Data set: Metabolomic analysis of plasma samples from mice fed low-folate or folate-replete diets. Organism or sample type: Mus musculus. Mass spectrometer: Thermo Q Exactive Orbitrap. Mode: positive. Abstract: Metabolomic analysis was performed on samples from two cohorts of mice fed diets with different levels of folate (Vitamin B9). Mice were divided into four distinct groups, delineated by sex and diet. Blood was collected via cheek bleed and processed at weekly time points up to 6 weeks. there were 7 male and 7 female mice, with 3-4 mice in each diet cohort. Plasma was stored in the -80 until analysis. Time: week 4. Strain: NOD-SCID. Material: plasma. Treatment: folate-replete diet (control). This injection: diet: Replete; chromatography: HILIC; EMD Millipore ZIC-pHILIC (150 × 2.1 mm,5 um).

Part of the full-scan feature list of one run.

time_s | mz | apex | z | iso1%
384 | 186.124 | 4.0e5 | - | -
384 | 144.076 | 3.6e5 | - | -
384 | 134.031 | 3.0e5 | - | -
384 | 144.044 | 2.5e5 | - | -
384 | 155.075 | 2.4e5 | - | -
384 | 128.071 | 2.1e5 | - | -
384 | 427.040 | 2.0e5 | - | -
384 | 89.038 | 1.8e5 | - | -
384 | 259.020 | 1.7e5 | - | -
384 | 187.062 | 1.4e5 | - | -
386 | 142.065 | 9.3e5 | - | -
386 | 140.044 | 6.9e5 | - | -
386 | 107.065 | 4.6e5 | - | -
386 | 150.053 | 4.5e5 | - | -
386 | 833.587 | 3.8e5 | - | -
386 | 87.399 | 3.5e5 | - | -
386 | 308.045 | 3.0e5 | - | -
386 | 157.072 | 2.8e5 | - | -
386 | 625.671 | 2.6e5 | 3 | 87
386 | 379.203 | 2.6e5 | - | -
386 | 796.583 | 2.5e5 | - | -
386 | 522.355 | 2.4e5 | - | -
386 | 117.070 | 2.3e5 | - | -
386 | 81.045 | 2.0e5 | - | -
386 | 283.074 | 1.8e5 | - | -
386 | 340.175 | 1.5e5 | - | -
386 | 217.994 | 1.5e5 | - | -
386 | 166.053 | 1.4e5 | - | -
386 | 133.072 | 1.3e5 | - | -
386 | 635.246 | 1.3e5 | - | -
387 | 813.617 | 5.2e5 | - | -
387 | 86.951 | 2.6e5 | - | -
387 | 460.149 | 2.6e5 | - | -
387 | 422.184 | 2.2e5 | - | -
387 | 125.000 | 2.2e5 | - | -
387 | 84.508 | 2.0e5 | - | -
387 | 90.066 | 1.7e5 | - | -
387 | 156.021 | 1.6e5 | - | -
387 | 267.134 | 1.5e5 | - | -
387 | 87.175 | 1.4e5 | - | -
387 | 190.107 | 1.3e5 | - | -
387 | 913.140 | 1.3e5 | - | -
387 | 213.978 | 1.3e5 | - | -
388 | 205.087 | 9.8e5 | - | -
388 | 206.095 | 8.5e5 | - | -
388 | 836.607 | 4.7e5 | - | -
388 | 205.174 | 4.3e5 | - | -
388 | 431.169 | 3.4e5 | - | -
388 | 111.055 | 3.2e5 | - | -
388 | 111.059 | 2.6e5 | - | -
388 | 255.005 | 2.3e5 | - | -
388 | 497.343 | 2.1e5 | - | -
388 | 265.155 | 2.0e5 | - | -
388 | 475.133 | 1.8e5 | - | -
388 | 773.586 | 1.6e5 | 1 | 75
388 | 310.043 | 1.5e5 | - | -
388 | 267.019 | 1.3e5 | - | -
388 | 217.107 | 1.3e5 | - | -
388 | 92.732 | 9.2e4 | - | -
388 | 527.000 | 9.0e4 | - | -
389 | 188.138 | 8.9e5 | - | -
389 | 205.105 | 5.9e5 | - | -
389 | 212.176 | 3.5e5 | - | -
389 | 176.128 | 3.0e5 | - | -
389 | 156.078 | 2.4e5 | - | -
389 | 290.269 | 2.2e5 | - | -
389 | 250.064 | 2.0e5 | - | -
389 | 91.054 | 1.9e5 | - | -
389 | 421.200 | 1.9e5 | - | -
389 | 123.092 | 1.2e5 | - | -
389 | 362.138 | 1.2e5 | - | -
390 | 416.184 | 7.4e5 | - | -
390 | 757.397 | 3.3e5 | - | -
390 | 814.624 | 2.3e5 | - | -
390 | 627.533 | 1.5e5 | - | -
391 | 312.111 | 5.3e5 | - | -
391 | 207.104 | 4.4e5 | - | -
391 | 212.081 | 3.1e5 | - | -
391 | 109.101 | 2.3e5 | - | -
391 | 87.511 | 1.7e5 | - | -
391 | 587.307 | 1.5e5 | - | -
391 | 110.071 | 1.4e5 | - | -
391 | 190.050 | 1.2e5 | - | -
391 | 109.040 | 1.0e5 | - | -
393 | 121.966 | 7.1e5 | - | -
393 | 189.086 | 4.8e5 | - | -
393 | 877.602 | 4.8e5 | 3 | 234
393 | 190.074 | 3.7e5 | - | -
393 | 705.580 | 1.8e5 | - | -
393 | 447.346 | 1.5e5 | - | -
393 | 434.334 | 1.2e5 | - | -
394 | 282.119 | 9.5e5 | 1 | 14
394 | 878.437 | 7.9e5 | - | -
394 | 155.045 | 6.6e5 | - | -
394 | 210.899 | 2.8e5 | - | -
394 | 234.918 | 2.2e5 | - | -
394 | 90.066 | 1.7e5 | - | -
394 | 384.221 | 1.5e5 | - | -
394 | 758.400 | 1.3e5 | - | -
394 | 175.090 | 1.1e5 | - | -
